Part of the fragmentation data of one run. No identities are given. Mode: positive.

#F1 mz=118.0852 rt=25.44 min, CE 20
118.087	9999

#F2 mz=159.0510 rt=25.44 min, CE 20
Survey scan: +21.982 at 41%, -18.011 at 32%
98.975	9999

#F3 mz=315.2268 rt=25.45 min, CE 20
315.235	9999

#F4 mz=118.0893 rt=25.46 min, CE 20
118.087	9999

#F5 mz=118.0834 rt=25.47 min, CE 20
72.081	4047,
118.087	9999

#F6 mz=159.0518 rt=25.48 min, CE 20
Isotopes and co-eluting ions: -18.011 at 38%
98.976	9999

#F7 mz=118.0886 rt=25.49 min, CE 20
118.087	9999

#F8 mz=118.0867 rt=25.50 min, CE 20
118.086	9999

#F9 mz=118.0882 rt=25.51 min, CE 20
118.088	9999

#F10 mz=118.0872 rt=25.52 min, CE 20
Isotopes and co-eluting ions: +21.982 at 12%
118.087	9999

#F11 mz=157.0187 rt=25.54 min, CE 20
98.975	9999

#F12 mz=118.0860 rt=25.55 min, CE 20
118.086	9999

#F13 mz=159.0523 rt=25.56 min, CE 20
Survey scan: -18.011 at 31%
98.976	9999

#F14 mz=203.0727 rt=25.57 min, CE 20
101.009	9999,
119.020	9789,
137.030	4941

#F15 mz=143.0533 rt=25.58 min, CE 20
83.022	9999

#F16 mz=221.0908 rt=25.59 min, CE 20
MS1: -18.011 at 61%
98.975	9999

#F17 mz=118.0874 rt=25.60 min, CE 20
72.081	6152,
118.086	9999

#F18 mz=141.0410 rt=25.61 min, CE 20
83.022	9999

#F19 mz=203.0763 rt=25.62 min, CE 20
101.009	6694,
119.019	9999

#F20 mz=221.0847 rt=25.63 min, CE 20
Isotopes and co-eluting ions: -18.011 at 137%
98.976	9999

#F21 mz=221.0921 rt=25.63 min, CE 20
98.976	9999

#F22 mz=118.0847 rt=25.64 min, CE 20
118.087	9999

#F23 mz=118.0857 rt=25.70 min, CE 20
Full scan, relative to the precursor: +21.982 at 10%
118.087	9999

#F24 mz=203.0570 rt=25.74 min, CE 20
101.009	9657,
119.020	9999,
137.031	6147

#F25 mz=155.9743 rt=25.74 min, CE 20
98.975	9999

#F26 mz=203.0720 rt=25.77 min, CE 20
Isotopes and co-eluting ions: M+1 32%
101.009	7997,
119.019	9999,
137.030	5634

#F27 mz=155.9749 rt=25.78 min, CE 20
98.975	9999

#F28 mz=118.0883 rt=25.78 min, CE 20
118.087	9999

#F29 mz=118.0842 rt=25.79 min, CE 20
118.087	9999

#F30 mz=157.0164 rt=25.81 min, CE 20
98.976	9999

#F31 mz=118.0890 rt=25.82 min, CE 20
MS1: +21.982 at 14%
118.087	9999

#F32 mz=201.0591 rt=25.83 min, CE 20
101.009	7875,
119.020	9999

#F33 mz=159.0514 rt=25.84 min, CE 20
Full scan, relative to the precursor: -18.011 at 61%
98.976	9999

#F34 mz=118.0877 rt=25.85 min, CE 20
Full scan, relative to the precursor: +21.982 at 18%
118.087	9999

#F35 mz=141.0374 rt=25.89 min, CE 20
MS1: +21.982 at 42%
83.021	9999

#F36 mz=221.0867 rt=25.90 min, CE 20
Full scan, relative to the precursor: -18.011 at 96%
98.976	9999

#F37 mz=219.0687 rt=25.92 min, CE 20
98.976	9999,
116.986	4404

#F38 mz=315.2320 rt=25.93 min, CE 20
315.233	9999

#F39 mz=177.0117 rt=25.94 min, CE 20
118.086	9999

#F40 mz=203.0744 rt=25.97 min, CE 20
101.008	7221,
119.020	9999

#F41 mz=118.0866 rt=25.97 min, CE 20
118.088	9999

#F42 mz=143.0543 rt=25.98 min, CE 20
83.022	9999

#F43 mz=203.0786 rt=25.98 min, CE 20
101.009	9618,
119.020	9999,
137.030	7104

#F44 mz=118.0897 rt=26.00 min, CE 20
118.087	9999

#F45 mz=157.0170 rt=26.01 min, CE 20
98.976	9999

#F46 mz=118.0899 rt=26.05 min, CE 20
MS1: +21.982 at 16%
118.086	9999

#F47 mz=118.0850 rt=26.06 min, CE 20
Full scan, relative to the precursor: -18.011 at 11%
118.087	9999

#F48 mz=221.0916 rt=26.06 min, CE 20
98.976	9999

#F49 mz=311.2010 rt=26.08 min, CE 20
311.200	9999

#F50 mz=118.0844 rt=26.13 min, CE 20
118.087	9999

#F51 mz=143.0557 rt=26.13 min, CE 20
83.022	9999

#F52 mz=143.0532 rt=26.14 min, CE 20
83.022	9999

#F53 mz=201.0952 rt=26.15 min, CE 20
101.008	9999,
119.021	9730,
137.031	3964

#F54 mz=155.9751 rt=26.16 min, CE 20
98.975	9999

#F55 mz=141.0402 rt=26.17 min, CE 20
83.021	9999,
101.008	4145

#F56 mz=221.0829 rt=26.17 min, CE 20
98.975	9999

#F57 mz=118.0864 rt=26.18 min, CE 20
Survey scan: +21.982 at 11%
118.087	9999

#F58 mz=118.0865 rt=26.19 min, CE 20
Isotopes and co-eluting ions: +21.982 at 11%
118.087	9999

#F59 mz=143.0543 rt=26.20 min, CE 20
83.022	9999

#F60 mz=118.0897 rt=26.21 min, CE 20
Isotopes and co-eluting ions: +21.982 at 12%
118.086	9999

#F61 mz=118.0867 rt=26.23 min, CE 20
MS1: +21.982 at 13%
118.087	9999

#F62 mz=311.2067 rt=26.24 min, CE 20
311.199	9999

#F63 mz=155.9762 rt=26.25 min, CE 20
98.975	9999

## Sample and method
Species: Homo sapiens
Instrument: Bruker Impact II QqTOF
Material: serum
Method: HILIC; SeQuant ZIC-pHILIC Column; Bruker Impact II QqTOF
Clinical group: compensated NAFLD-related cirrhosis
Sample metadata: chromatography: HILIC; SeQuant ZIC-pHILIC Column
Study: Cirrhosis-related metabolomics study
